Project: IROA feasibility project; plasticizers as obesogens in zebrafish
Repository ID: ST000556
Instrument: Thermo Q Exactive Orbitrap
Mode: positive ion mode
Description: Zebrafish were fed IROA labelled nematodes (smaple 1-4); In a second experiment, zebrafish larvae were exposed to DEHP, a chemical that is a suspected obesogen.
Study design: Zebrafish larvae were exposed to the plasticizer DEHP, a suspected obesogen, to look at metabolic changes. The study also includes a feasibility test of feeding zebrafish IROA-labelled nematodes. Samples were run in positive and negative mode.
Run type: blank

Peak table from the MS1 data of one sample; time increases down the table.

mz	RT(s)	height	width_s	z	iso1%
307.248	734	2.1e4	2	-	-
324.274	734	3.0e4	2	-	-
219.047	734	1.8e4	2	-	-
84.058	734	2.3e4	3	-	-
138.066	734	1.7e4	6	-	-
88.023	735	1.2e5	4	-	-
227.200	735	8.8e4	2	1	13
285.203	735	4.6e4	3	-	-
263.221	735	4.3e4	2	1	24
280.248	735	3.8e4	3	-	-
108.536	735	3.4e4	7	-	-
312.229	735	2.6e4	3	-	-
153.091	735	2.6e4	5	-	-
209.190	735	2.5e4	3	-	-
90.507	735	4.5e4	2	-	-
103.532	735	1.8e4	3	-	-
89.507	736	9.0e4	6	-	-
102.006	736	4.9e4	17	-	-
99.014	736	2.5e4	1	-	-
373.294	736	4.0e4	2	1	25
413.289	736	2.8e4	2	-	-
219.194	736	2.4e4	3	-	-
191.106	736	1.7e4	3	-	-
241.178	737	4.1e4	3	-	-
102.008	737	3.8e4	4	-	-
217.122	737	2.7e4	3	-	-
88.023	737	1.0e5	2	-	-
82.022	737	8.2e4	14	-	-
90.507	737	4.7e4	2	-	-
73.532	737	3.9e4	2	-	-
83.517	737	3.6e4	3	-	-
295.189	738	6.6e4	3	1	18
90.550	738	2.9e4	11	-	-
293.209	738	1.9e4	3	-	-
288.289	738	3.2e4	3	-	-
318.300	739	1.2e5	3	1	20
88.023	739	1.1e5	6	-	-
523.385	739	4.6e4	5	1	42
340.281	739	2.7e4	3	-	-
172.141	739	2.5e4	6	-	-
